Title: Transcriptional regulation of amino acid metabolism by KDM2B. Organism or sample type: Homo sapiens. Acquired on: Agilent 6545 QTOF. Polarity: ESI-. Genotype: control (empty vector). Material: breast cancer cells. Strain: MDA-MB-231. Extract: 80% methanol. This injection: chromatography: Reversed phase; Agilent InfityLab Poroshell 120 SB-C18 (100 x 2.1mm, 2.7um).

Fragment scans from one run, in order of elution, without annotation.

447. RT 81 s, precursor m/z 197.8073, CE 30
197.808 999
162.838 810
160.840 303
78.957 144

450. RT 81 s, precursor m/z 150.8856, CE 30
92.927 999

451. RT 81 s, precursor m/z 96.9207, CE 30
78.957 999

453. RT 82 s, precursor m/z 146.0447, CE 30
102.054 999
128.034 473
146.044 382
58.038 104

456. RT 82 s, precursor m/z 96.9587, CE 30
78.957 999

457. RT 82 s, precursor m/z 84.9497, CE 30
84.950 999
68.955 44

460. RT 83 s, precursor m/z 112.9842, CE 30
68.994 999

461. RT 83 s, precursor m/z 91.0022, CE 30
72.992 999
72.116 623
65.842 516
61.550 508
59.060 480
58.570 465
66.152 464

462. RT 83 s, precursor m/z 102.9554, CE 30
70.674 999
74.961 519
84.763 410
60.530 369

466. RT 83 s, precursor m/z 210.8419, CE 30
92.927 999
94.923 922
152.883 46
124.007 41

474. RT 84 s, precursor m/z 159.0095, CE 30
159.010 999
101.004 165
78.957 72
100.008 33
115.019 18
142.049 11
116.070 8
64.983 8
98.972 8

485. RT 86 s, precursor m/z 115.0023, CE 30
71.012 999
115.003 146
98.024 80

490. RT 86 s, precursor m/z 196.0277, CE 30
196.029 999
152.001 133
124.006 119
106.979 21
78.957 15
79.955 14
80.964 11
96.968 11
160.840 6

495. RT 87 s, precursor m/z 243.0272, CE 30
78.957 999
243.027 334
133.013 109
70.082 85
114.054 70
96.968 48
199.108 47

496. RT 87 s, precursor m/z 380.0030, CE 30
323.029 999
322.046 785
78.957 752
96.968 492
302.005 452
200.057 186
211.003 180
345.012 178
156.066 172
282.037 136
280.026 85
190.971 77
138.979 73
160.962 69
158.925 63
301.022 59
279.037 52
133.013 45

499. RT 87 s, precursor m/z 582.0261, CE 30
448.007 999
312.948 602
346.054 407
429.996 395
426.024 355
78.957 269
134.045 190
328.044 184
158.925 163
449.006 91
408.009 89
133.013 74
294.940 59
198.916 54
210.999 53

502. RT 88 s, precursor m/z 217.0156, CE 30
217.015 999
101.004 756
96.968 369
119.014 253
71.012 118
78.958 117
100.008 110
133.013 69
115.003 54
198.919 42
118.018 37
168.043 33

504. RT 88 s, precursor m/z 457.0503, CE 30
323.030 999
78.957 444
96.968 256
211.002 136
280.020 79
158.924 71
324.027 50
176.935 44
133.013 43

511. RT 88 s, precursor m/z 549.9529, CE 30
429.996 999
78.957 355
294.939 237
210.999 227
134.045 211
346.054 202
448.007 202
414.895 180
312.948 139
430.995 82
531.946 72
328.044 53
300.864 49
282.857 42

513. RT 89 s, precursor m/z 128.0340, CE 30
128.034 999
71.424 714
69.782 419
55.574 408
55.770 396
77.353 395

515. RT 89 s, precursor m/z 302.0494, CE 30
133.013 999
115.003 155
78.957 69
96.968 48

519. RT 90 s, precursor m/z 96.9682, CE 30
78.957 999

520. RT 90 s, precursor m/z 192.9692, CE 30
133.013 999
115.003 149
134.016 91

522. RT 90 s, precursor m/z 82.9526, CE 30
82.953 999
66.958 49

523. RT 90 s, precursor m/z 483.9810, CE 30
158.925 999
448.007 935
312.947 845
429.996 476
78.957 345
346.054 301
384.985 195
150.023 157
402.997 137
272.959 116
176.935 102
294.939 101
426.025 93
111.019 83
449.007 82
134.047 74
424.975 74
306.079 59

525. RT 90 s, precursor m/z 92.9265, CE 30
92.927 999
72.372 21
75.283 12

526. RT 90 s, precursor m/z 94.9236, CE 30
94.924 999
71.251 27
82.198 17
88.163 14
53.721 13

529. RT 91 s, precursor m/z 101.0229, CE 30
59.012 999
73.028 792
71.012 620

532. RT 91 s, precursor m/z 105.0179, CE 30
105.018 999
72.992 521
59.012 164
75.007 127
59.947 39

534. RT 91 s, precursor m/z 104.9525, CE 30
72.992 999
75.007 312
59.012 288
74.023 91
